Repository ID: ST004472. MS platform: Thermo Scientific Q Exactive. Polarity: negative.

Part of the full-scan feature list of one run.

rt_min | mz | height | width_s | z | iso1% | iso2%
4.35 | 215.015 | 2.4e5 | 12 | - | - | -
4.35 | 736.491 | 2.2e5 | 4 | 1 | 43 | -
4.35 | 261.034 | 1.6e5 | 4 | - | - | -
4.36 | 70.946 | 5.7e5 | 5 | - | - | -
4.36 | 183.066 | 3.7e5 | 13 | - | - | -
4.36 | 178.014 | 1.3e5 | 8 | - | - | -
4.36 | 912.574 | 1.2e5 | 4 | 1 | 51 | -
4.37 | 147.066 | 5.0e5 | 7 | 1 | 10 | -
4.37 | 171.102 | 1.9e5 | 8 | - | - | -
4.37 | 888.530 | 1.9e5 | 4 | 1 | 47 | 32
4.37 | 714.507 | 1.6e5 | 8 | 1 | 43 | -
4.37 | 478.121 | 1.5e5 | 4 | - | - | -
4.37 | 406.418 | 1.4e5 | 3 | - | - | -
4.37 | 467.156 | 1.3e5 | 5 | - | - | -
4.37 | 868.561 | 5.2e5 | 5 | 1 | 54 | 40
4.37 | 864.531 | 4.6e5 | 4 | 1 | 48 | -
4.37 | 892.605 | 3.8e5 | 6 | - | - | -
4.37 | 888.575 | 3.2e5 | 4 | 1 | 58 | -
4.37 | 866.542 | 2.5e5 | 5 | - | - | -
4.37 | 192.066 | 2.2e5 | 18 | - | - | -
4.38 | 92.928 | 5.9e5 | 13 | - | - | -
4.38 | 127.076 | 5.5e5 | 12 | - | - | -
4.38 | 140.035 | 1.4e5 | 10 | - | - | -
4.38 | 976.271 | 1.2e5 | 4 | 1 | 62 | 62
4.38 | 159.056 | 1.4e5 | 5 | - | - | -
4.38 | 885.294 | 1.3e5 | 4 | 1 | 65 | 81
4.39 | 171.056 | 1.5e5 | 22 | - | - | -
4.39 | 92.928 | 5.4e5 | 2 | - | - | -
4.39 | 893.609 | 2.2e5 | 6 | - | - | -
4.40 | 71.013 | 3.6e5 | 8 | - | - | -
4.40 | 870.566 | 1.4e5 | 4 | - | - | -
4.40 | 366.248 | 1.2e5 | 10 | - | - | -
4.40 | 333.110 | 1.2e5 | 9 | - | - | -
4.40 | 152.996 | 1.1e5 | 12 | - | - | -
4.40 | 101.061 | 5.3e5 | 2 | - | - | -
4.40 | 146.024 | 4.0e5 | 24 | - | - | -
4.41 | 843.536 | 2.9e5 | 5 | - | - | -
4.41 | 219.175 | 1.9e5 | 86 | - | - | -
4.41 | 217.011 | 1.1e5 | 9 | - | - | -
4.42 | 838.560 | 2.5e5 | 6 | - | - | -
4.42 | 394.282 | 1.1e5 | 9 | - | - | -
4.42 | 814.515 | 3.0e5 | 7 | 1 | 58 | -
4.43 | 251.037 | 2.1e5 | 6 | - | - | -
4.43 | 331.150 | 1.4e5 | 11 | - | - | -
4.43 | 83.025 | 2.7e5 | 7 | - | - | -
4.43 | 843.591 | 1.4e5 | 7 | - | - | -
4.43 | 826.558 | 1.1e5 | 4 | 1 | 54 | -
4.44 | 839.562 | 1.7e5 | 4 | - | - | -
4.44 | 313.100 | 2.5e5 | 6 | - | - | -
4.44 | 204.043 | 1.5e5 | 12 | - | - | -
4.46 | 365.246 | 6.7e5 | 9 | - | - | -
4.46 | 842.585 | 5.1e5 | 6 | - | - | -
4.46 | 393.278 | 4.3e5 | 10 | - | - | -
4.46 | 367.243 | 2.4e5 | 10 | - | - | -
4.46 | 147.032 | 2.2e5 | 11 | - | - | -
4.46 | 404.150 | 1.9e5 | 9 | - | - | -
4.46 | 395.274 | 1.5e5 | 7 | - | - | -
4.46 | 126.905 | 5.9e5 | 9 | - | - | -
4.46 | 241.030 | 2.8e5 | 14 | - | - | -
4.46 | 844.606 | 2.2e5 | 7 | 1 | 68 | -
4.47 | 168.066 | 6.5e5 | 15 | 1 | 11 | -
4.47 | 98.967 | 1.8e5 | 17 | - | - | -
4.47 | 190.970 | 1.3e5 | 13 | - | - | -
4.47 | 503.156 | 1.2e5 | 10 | - | - | -
4.47 | 121.040 | 5.9e5 | 15 | - | - | -
4.47 | 106.041 | 2.3e5 | 1 | - | - | -
4.47 | 192.967 | 1.2e5 | 9 | - | - | -
4.47 | 315.097 | 1.1e5 | 4 | - | - | -
4.48 | 822.560 | 1.6e5 | 5 | - | - | -
4.48 | 73.029 | 7.9e5 | 8 | - | - | -
4.48 | 788.499 | 1.2e5 | 2 | - | - | -
4.49 | 118.030 | 2.7e5 | 27 | - | - | -
4.49 | 150.056 | 2.2e5 | 10 | - | - | -
4.49 | 795.530 | 2.6e5 | 9 | - | - | -
4.49 | 243.046 | 2.3e5 | 12 | - | - | -
4.50 | 367.165 | 6.0e5 | 17 | 1 | 15 | -
4.50 | 814.559 | 1.4e5 | 5 | 1 | 53 | -
4.50 | 389.140 | 1.2e5 | 7 | - | - | -
4.50 | 403.140 | 1.1e5 | 15 | - | - | -
4.50 | 92.928 | 6.6e5 | 6 | - | - | -
4.50 | 820.564 | 2.6e5 | 9 | 1 | 59 | -
4.50 | 76.970 | 2.1e5 | 17 | - | - | -
4.50 | 86.025 | 2.0e5 | 83 | - | - | -
4.50 | 101.669 | 1.8e5 | 13 | - | - | -
4.50 | 790.516 | 1.8e5 | 7 | - | - | -
4.51 | 89.024 | 7.4e5 | 2 | - | - | -
4.51 | 379.136 | 4.8e5 | 13 | 1 | 19 | -
4.51 | 94.925 | 4.3e5 | 17 | - | - | -
4.51 | 210.931 | 1.2e5 | 7 | - | - | -
4.51 | 173.004 | 5.8e5 | 16 | - | - | -
4.51 | 115.076 | 5.5e5 | 2 | - | - | -
4.51 | 502.155 | 3.3e5 | 15 | - | - | -
4.51 | 404.133 | 1.6e5 | 11 | - | - | -
4.51 | 544.201 | 1.5e5 | 12 | - | - | -
4.51 | 813.340 | 1.1e5 | 5 | 1 | 79 | -
4.52 | 92.928 | 6.8e5 | 2 | - | - | -
4.52 | 101.061 | 6.4e5 | 9 | - | - | -
4.52 | 208.934 | 2.6e5 | 9 | - | - | -
4.52 | 276.978 | 2.3e5 | 21 | - | - | -
4.52 | 488.168 | 1.6e5 | 15 | - | - | -
4.53 | 796.540 | 1.1e5 | 6 | - | - | -
4.53 | 818.585 | 2.0e5 | 8 | - | - | -
4.53 | 181.061 | 1.1e5 | 6 | - | - | -
4.54 | 849.317 | 7.3e5 | 22 | - | - | -
4.54 | 115.076 | 5.6e5 | 2 | - | - | -
4.54 | 94.925 | 5.6e5 | 2 | - | - | -
4.54 | 402.137 | 4.2e5 | 16 | - | - | -
4.54 | 445.143 | 2.4e5 | 13 | - | - | -
4.54 | 398.105 | 1.3e5 | 6 | - | - | -
4.54 | 73.029 | 7.8e5 | 5 | - | - | -
4.54 | 443.146 | 5.6e5 | 22 | - | - | -
4.54 | 101.024 | 4.1e5 | 5 | - | - | -
4.54 | 96.970 | 3.8e5 | 30 | - | - | -
4.54 | 138.019 | 3.3e5 | 90 | - | - | -
4.55 | 87.045 | 5.1e5 | 107 | 1 | 6 | -
4.55 | 70.946 | 2.1e5 | 2 | - | - | -
4.56 | 464.126 | 2.3e5 | 15 | - | - | -
4.56 | 92.928 | 8.6e5 | 2 | - | - | -
4.56 | 444.139 | 6.3e5 | 22 | - | - | -
4.56 | 314.906 | 1.1e5 | 10 | - | - | -
4.58 | 406.913 | 3.3e5 | 3 | - | - | -
4.58 | 312.908 | 2.1e5 | 13 | - | - | -
4.58 | 106.041 | 1.4e5 | 2 | - | - | -
4.58 | 70.946 | 3.0e5 | 2 | - | - | -
4.59 | 850.321 | 4.8e5 | 23 | - | - | -
4.59 | 94.925 | 6.5e5 | 3 | - | - | -
4.60 | 87.045 | 4.8e5 | 2 | - | - | -
4.60 | 71.013 | 3.6e5 | 6 | - | - | -
4.60 | 407.440 | 2.5e5 | 4 | 1 | 15 | -
4.60 | 887.291 | 2.0e5 | 14 | - | - | -
4.61 | 101.061 | 5.9e5 | 90 | - | - | -
4.62 | 330.918 | 2.5e5 | 17 | - | - | -
4.63 | 87.009 | 5.9e5 | 20 | - | - | -
4.64 | 83.025 | 3.0e5 | 9 | - | - | -
4.65 | 85.999 | 7.5e5 | 48 | - | - | -
4.65 | 422.162 | 1.1e5 | 12 | - | - | -
4.65 | 401.153 | 3.4e5 | 19 | - | - | -
4.65 | 886.297 | 1.5e5 | 13 | - | - | -
4.65 | 255.985 | 1.1e5 | 14 | - | - | -
4.66 | 115.076 | 5.5e5 | 79 | - | - | -
4.66 | 143.107 | 4.7e5 | 85 | - | - | -
4.66 | 87.045 | 4.5e5 | 3 | - | - | -
4.66 | 974.274 | 1.2e5 | 16 | - | - | -
4.66 | 72.943 | 4.7e5 | 6 | - | - | -
4.66 | 851.316 | 3.1e5 | 18 | 1 | 55 | -
4.66 | 976.270 | 1.7e5 | 13 | - | - | -
4.67 | 406.902 | 2.5e5 | 6 | - | - | -
4.67 | 365.178 | 1.2e5 | 20 | 1 | 31 | -
4.67 | 885.294 | 2.3e5 | 13 | - | - | -
4.67 | 425.198 | 1.2e5 | 18 | - | - | -
4.68 | 126.905 | 5.3e5 | 51 | - | - | -
4.68 | 480.117 | 1.3e5 | 18 | - | - | -
4.69 | 71.013 | 3.9e5 | 31 | - | - | -
4.69 | 101.024 | 3.8e5 | 45 | - | - | -
4.69 | 405.915 | 3.8e5 | 3 | - | - | -
4.70 | 407.441 | 1.3e5 | 2 | - | - | -
4.71 | 478.121 | 1.9e5 | 19 | - | - | -
4.73 | 87.045 | 4.3e5 | 86 | - | - | -
4.73 | 135.045 | 3.1e5 | 6 | - | - | -
4.73 | 135.971 | 1.7e5 | 50 | - | - | -
4.73 | 105.989 | 1.3e5 | 116 | - | - | -
4.73 | 73.029 | 7.4e5 | 81 | - | - | -
4.73 | 115.040 | 2.7e5 | 103 | - | - | -
4.73 | 112.985 | 1.3e5 | 30 | - | - | -
4.74 | 109.040 | 1.1e5 | 38 | - | - | -
4.75 | 129.056 | 2.4e5 | 47 | - | - | -
4.77 | 83.025 | 3.4e5 | 20 | - | - | -
4.80 | 406.422 | 2.7e5 | 4 | - | - | -
4.83 | 531.123 | 1.5e5 | 25 | - | - | -
4.83 | 533.120 | 1.5e5 | 25 | - | - | -
4.84 | 406.420 | 1.2e5 | 1 | - | - | -
4.86 | 406.427 | 2.2e5 | 6 | - | - | -
4.87 | 405.899 | 1.4e5 | 2 | 1 | 40 | -
4.88 | 405.913 | 1.4e5 | 1 | - | - | -
4.90 | 405.904 | 1.6e5 | 4 | - | - | -
4.99 | 134.894 | 2.2e5 | 75 | - | - | -
5.04 | 106.041 | 1.3e5 | 2 | - | - | -
5.18 | 179.038 | 3.2e5 | 5 | - | - | -
5.26 | 118.001 | 2.1e5 | 141 | - | - | -
5.32 | 179.038 | 2.7e5 | 3 | - | - | -
5.33 | 222.010 | 1.9e5 | 136 | - | - | -
5.36 | 148.040 | 3.4e5 | 97 | - | - | -
5.36 | 179.038 | 2.6e5 | 3 | - | - | -
5.41 | 179.038 | 2.7e5 | 7 | - | - | -
5.42 | 116.004 | 3.2e5 | 140 | - | - | -
5.43 | 224.007 | 2.5e5 | 136 | - | - | -
5.50 | 179.038 | 2.4e5 | 59 | - | - | -
5.61 | 226.004 | 1.2e5 | 131 | - | - | -
5.76 | 171.004 | 1.8e5 | 140 | - | - | -
6.26 | 106.041 | 2.0e5 | 1 | - | - | -
6.36 | 153.981 | 1.4e5 | 41 | - | - | -
6.57 | 138.056 | 3.3e5 | 85 | - | - | -
6.70 | 122.061 | 2.2e5 | 82 | - | - | -
6.71 | 151.059 | 1.7e5 | 76 | - | - | -
6.73 | 166.051 | 5.7e5 | 80 | - | - | -
6.76 | 169.070 | 5.4e5 | 84 | - | - | -
6.82 | 127.076 | 2.9e5 | 14 | - | - | -
6.88 | 623.996 | 1.2e5 | 79 | - | - | -
6.91 | 783.005 | 1.1e5 | 37 | - | - | -
6.94 | 236.105 | 2.9e5 | 17 | - | - | -
6.94 | 221.154 | 2.0e5 | 13 | - | - | -
6.97 | 836.674 | 1.4e5 | 9 | - | - | -
7.04 | 596.495 | 1.1e5 | 72 | - | - | -
7.04 | 136.052 | 1.2e5 | 63 | - | - | -
7.06 | 481.322 | 1.1e5 | 23 | - | - | -
7.07 | 149.024 | 1.3e5 | 24 | - | - | -
7.08 | 183.060 | 1.7e5 | 64 | - | - | -
7.09 | 515.326 | 1.3e5 | 23 | - | - | -
7.13 | 839.003 | 1.2e5 | 16 | - | - | -
7.15 | 294.601 | 2.1e5 | 4 | - | - | -
7.15 | 592.225 | 1.2e5 | 5 | - | - | -
7.15 | 254.623 | 1.1e5 | 3 | - | - | -
7.16 | 286.604 | 3.6e5 | 4 | 2 | 36 | -
7.17 | 461.249 | 8.8e5 | 4 | 2 | 49 | -
7.17 | 348.177 | 2.7e5 | 4 | 2 | 48 | -
7.17 | 241.030 | 2.4e5 | 8 | - | - | -
7.17 | 94.981 | 1.8e5 | 5 | - | - | -
7.17 | 243.046 | 1.7e5 | 8 | - | - | -
7.17 | 294.619 | 1.2e5 | 2 | - | - | -
7.17 | 328.162 | 4.4e5 | 5 | 2 | 46 | -
7.17 | 341.170 | 3.9e5 | 4 | 2 | 43 | -
7.17 | 83.025 | 2.7e5 | 13 | - | - | -
7.17 | 265.075 | 1.9e5 | 10 | - | - | -
7.17 | 243.027 | 1.3e5 | 5 | - | - | -
7.17 | 267.090 | 1.2e5 | 9 | - | - | -
7.17 | 263.130 | 1.1e5 | 4 | - | - | -
7.18 | 117.019 | 3.9e5 | 4 | - | - | -
7.18 | 189.004 | 3.0e5 | 3 | - | - | -
7.18 | 329.170 | 2.9e5 | 3 | 2 | 47 | -
7.18 | 161.009 | 2.3e5 | 3 | - | - | -
7.18 | 448.216 | 1.7e5 | 4 | - | - | -
7.18 | 200.050 | 1.7e5 | 3 | - | - | -
7.18 | 438.231 | 1.4e5 | 4 | - | - | -
7.18 | 558.746 | 1.3e5 | 2 | - | - | -
7.18 | 343.651 | 1.2e5 | 3 | - | - | -
7.18 | 179.035 | 1.2e5 | 3 | - | - | -
7.18 | 166.062 | 1.1e5 | 3 | - | - | -
7.18 | 833.517 | 1.1e5 | 4 | - | - | -
7.18 | 737.536 | 1.1e5 | 4 | - | - | -
7.19 | 544.317 | 7.8e5 | 4 | 1 | 33 | -
7.19 | 643.288 | 5.4e5 | 4 | 1 | 32 | -
7.19 | 857.517 | 5.3e5 | 4 | 1 | 56 | 24
7.19 | 336.159 | 5.3e5 | 4 | 2 | 53 | -
7.19 | 528.308 | 5.2e5 | 4 | 1 | 26 | -
7.19 | 122.976 | 4.8e5 | 6 | - | - | -
7.19 | 526.293 | 3.8e5 | 4 | 1 | 32 | 58
7.19 | 580.361 | 3.0e5 | 4 | 1 | 36 | -
7.19 | 572.348 | 2.7e5 | 4 | - | - | -
7.19 | 883.532 | 2.6e5 | 3 | 1 | 60 | -
7.19 | 335.152 | 2.3e5 | 3 | - | - | -
7.19 | 313.238 | 2.0e5 | 3 | - | - | -
7.19 | 464.247 | 2.0e5 | 4 | - | - | -
7.19 | 645.303 | 1.9e5 | 4 | - | - | -
7.19 | 568.363 | 1.9e5 | 2 | - | - | -
7.19 | 446.201 | 1.8e5 | 4 | - | - | -
7.19 | 327.154 | 1.8e5 | 4 | - | - | -
7.19 | 356.175 | 1.8e5 | 3 | - | - | -
7.19 | 620.336 | 1.7e5 | 3 | - | - | -
7.19 | 171.056 | 1.7e5 | 3 | - | - | -
7.19 | 949.527 | 1.7e5 | 4 | - | - | -
7.19 | 270.618 | 1.7e5 | 3 | - | - | -
7.19 | 349.167 | 1.7e5 | 3 | - | - | -
7.19 | 226.012 | 1.6e5 | 4 | - | - | -
7.19 | 412.217 | 1.5e5 | 4 | - | - | -
7.19 | 357.207 | 1.5e5 | 3 | - | - | -
7.19 | 506.324 | 1.4e5 | 4 | - | - | -
7.19 | 177.040 | 1.4e5 | 4 | - | - | -
7.19 | 436.216 | 1.4e5 | 3 | - | - | -
7.19 | 584.349 | 1.2e5 | 4 | - | - | -
7.19 | 494.325 | 1.2e5 | 4 | - | - | -
7.19 | 476.278 | 9.1e5 | 4 | 1 | 26 | -
7.19 | 410.200 | 7.8e5 | 3 | 1 | 26 | -
7.19 | 478.294 | 7.7e5 | 4 | - | - | -
7.19 | 544.267 | 4.1e5 | 4 | - | - | -
7.19 | 604.317 | 4.0e5 | 4 | 1 | 48 | 47
7.19 | 923.504 | 3.9e5 | 5 | 1 | 62 | 30
7.19 | 488.247 | 3.6e5 | 3 | 1 | 32 | -
7.19 | 626.347 | 3.3e5 | 4 | 1 | 39 | -
7.19 | 208.986 | 2.9e5 | 13 | - | - | -
7.19 | 467.155 | 2.8e5 | 3 | - | - | -
7.19 | 466.294 | 2.8e5 | 4 | - | - | -
7.19 | 490.264 | 2.5e5 | 3 | - | - | -
7.19 | 481.236 | 2.3e5 | 4 | 1 | 28 | -
7.19 | 327.181 | 2.0e5 | 4 | - | - | -
7.19 | 314.081 | 2.0e5 | 4 | - | - | -
7.19 | 462.233 | 2.0e5 | 3 | - | - | -
7.19 | 242.176 | 1.7e5 | 4 | - | - | -
7.19 | 331.176 | 1.6e5 | 4 | - | - | -
7.19 | 478.227 | 1.5e5 | 2 | - | - | -
7.19 | 144.045 | 1.5e5 | 5 | - | - | -
7.19 | 228.993 | 1.4e5 | 7 | - | - | -
7.19 | 252.054 | 1.3e5 | 5 | - | - | -
7.19 | 503.132 | 1.2e5 | 2 | - | - | -
7.19 | 220.031 | 1.2e5 | 17 | - | - | -
7.19 | 881.517 | 1.1e5 | 3 | 1 | 73 | -
7.19 | 258.055 | 1.1e5 | 4 | - | - | -
7.20 | 317.160 | 4.8e5 | 3 | - | - | -
7.20 | 319.176 | 3.3e5 | 5 | - | - | -
7.20 | 460.216 | 3.2e5 | 3 | - | - | -
7.20 | 260.104 | 3.2e5 | 4 | - | - | -
7.20 | 496.268 | 2.8e5 | 4 | 1 | 37 | 74
7.20 | 504.309 | 2.7e5 | 4 | - | - | -
7.20 | 806.498 | 2.5e5 | 4 | 1 | 53 | -
7.20 | 887.556 | 2.5e5 | 4 | - | - | -
7.20 | 134.894 | 2.3e5 | 7 | - | - | -
7.20 | 933.532 | 2.2e5 | 3 | 1 | 59 | -
7.20 | 697.357 | 2.2e5 | 3 | - | - | -
7.20 | 333.207 | 1.6e5 | 3 | - | - | -
7.20 | 206.082 | 1.6e5 | 4 | - | - | -
7.20 | 201.055 | 1.6e5 | 9 | - | - | -
7.20 | 339.145 | 1.3e5 | 3 | - | - | -
7.20 | 496.247 | 1.3e5 | 4 | - | - | -
7.20 | 782.498 | 1.3e5 | 5 | - | - | -
7.20 | 975.640 | 1.1e5 | 2 | - | - | -
7.20 | 552.285 | 1.1e5 | 3 | - | - | -
7.20 | 325.129 | 1.1e5 | 3 | - | - | -
7.20 | 433.236 | 8.4e5 | 4 | 1 | 28 | -
7.20 | 568.267 | 6.6e5 | 4 | 1 | 34 | -
7.20 | 305.160 | 5.9e5 | 4 | 1 | 17 | -
7.20 | 595.289 | 5.8e5 | 4 | 1 | 32 | -
7.20 | 409.236 | 5.6e5 | 4 | 1 | 19 | -
7.20 | 597.305 | 2.9e5 | 4 | 1 | 31 | -
7.20 | 834.527 | 2.9e5 | 5 | 1 | 54 | -
7.20 | 343.149 | 2.7e5 | 3 | - | - | -
7.20 | 297.614 | 2.2e5 | 3 | - | - | -
7.20 | 365.246 | 1.9e5 | 4 | - | - | -
7.20 | 118.041 | 1.5e5 | 65 | - | - | -
7.20 | 951.542 | 1.3e5 | 4 | - | - | -
7.20 | 209.045 | 1.1e5 | 4 | - | - | -
7.20 | 917.538 | 1.1e5 | 3 | - | - | -
7.21 | 435.252 | 5.0e5 | 4 | - | - | -
7.21 | 810.528 | 3.8e5 | 4 | 1 | 40 | -
7.21 | 534.304 | 3.5e5 | 4 | 1 | 22 | -
7.21 | 406.167 | 3.0e5 | 5 | 1 | 31 | -
7.21 | 576.286 | 2.9e5 | 4 | 1 | 23 | -
7.21 | 546.314 | 2.5e5 | 4 | - | - | -
7.21 | 436.245 | 2.0e5 | 4 | - | - | -
7.21 | 393.278 | 2.0e5 | 3 | - | - | -
7.21 | 460.246 | 1.7e5 | 4 | - | - | -
7.21 | 408.184 | 1.6e5 | 4 | - | - | -
7.21 | 345.087 | 1.2e5 | 4 | - | - | -
7.21 | 545.271 | 1.2e5 | 4 | - | - | -
7.21 | 337.167 | 1.1e5 | 3 | - | - | -
7.21 | 594.310 | 1.1e5 | 4 | - | - | -
7.21 | 457.236 | 6.1e5 | 4 | 1 | 24 | -
7.21 | 525.302 | 6.0e5 | 4 | - | - | -
7.21 | 479.298 | 2.2e5 | 4 | - | - | -
7.21 | 437.267 | 1.8e5 | 4 | - | - | -
7.21 | 398.104 | 1.7e5 | 4 | - | - | -
7.21 | 412.246 | 1.7e5 | 4 | - | - | -
7.21 | 271.041 | 1.3e5 | 5 | - | - | -
7.21 | 245.093 | 1.1e5 | 9 | - | - | -
7.21 | 617.274 | 1.1e5 | 3 | - | - | -
7.22 | 218.034 | 3.5e5 | 40 | - | - | -
7.22 | 142.998 | 2.7e5 | 9 | - | - | -
7.22 | 438.261 | 1.8e5 | 4 | - | - | -
7.22 | 210.931 | 1.4e5 | 6 | - | - | -
7.22 | 315.145 | 1.1e5 | 3 | - | - | -
7.22 | 226.996 | 4.2e5 | 11 | - | - | -
7.22 | 224.165 | 1.6e5 | 7 | - | - | -
7.23 | 162.839 | 7.8e5 | 2 | - | - | -
7.23 | 160.842 | 6.7e5 | 2 | - | - | -
7.23 | 96.970 | 1.7e5 | 14 | - | - | -
7.23 | 462.286 | 1.6e5 | 4 | - | - | -
7.23 | 100.004 | 3.1e5 | 10 | - | - | -
7.23 | 208.934 | 2.9e5 | 8 | - | - | -
7.23 | 542.493 | 2.0e5 | 44 | - | - | -
7.23 | 622.997 | 1.8e5 | 32 | - | - | -
7.23 | 599.490 | 1.3e5 | 7 | - | - | -
7.24 | 571.288 | 2.7e5 | 5 | 1 | 33 | -
7.24 | 625.993 | 1.6e5 | 5 | - | - | -
7.25 | 285.126 | 2.6e5 | 6 | - | - | -
7.28 | 623.995 | 2.5e5 | 43 | - | - | -
7.29 | 140.922 | 1.1e5 | 17 | - | - | -
7.30 | 330.919 | 1.2e5 | 23 | - | - | -
7.32 | 231.077 | 2.6e5 | 12 | - | - | -
7.36 | 530.279 | 4.1e5 | 6 | 1 | 28 | -
7.36 | 661.276 | 1.5e5 | 6 | - | - | -
7.39 | 141.030 | 1.1e5 | 4 | - | - | -
7.41 | 160.842 | 2.7e5 | 3 | - | - | -
7.44 | 178.051 | 3.5e5 | 7 | - | - | -
7.46 | 621.998 | 1.8e5 | 37 | - | - | -
7.48 | 784.003 | 1.4e5 | 9 | - | - | -
7.48 | 624.994 | 1.3e5 | 43 | - | - | -
7.48 | 764.006 | 1.1e5 | 12 | - | - | -
7.49 | 333.477 | 1.8e5 | 38 | - | - | -
7.49 | 263.628 | 1.2e5 | 8 | - | - | -
7.50 | 172.098 | 1.6e5 | 9 | - | - | -
7.50 | 462.286 | 1.4e5 | 6 | - | - | -
7.50 | 70.965 | 1.2e5 | 19 | - | - | -
7.51 | 234.048 | 1.5e5 | 29 | - | - | -
7.51 | 141.029 | 1.3e5 | 19 | - | - | -
7.51 | 143.027 | 1.2e5 | 19 | - | - | -
7.52 | 498.263 | 4.3e5 | 6 | 1 | 31 | 33
7.52 | 335.171 | 1.2e5 | 7 | - | - | -
7.54 | 528.263 | 1.8e5 | 6 | - | - | -
7.54 | 70.927 | 1.2e5 | 2 | - | - | -
7.54 | 142.918 | 1.2e5 | 2 | - | - | -
7.55 | 359.978 | 2.5e5 | 41 | - | - | -
7.55 | 411.317 | 1.6e5 | 14 | - | - | -
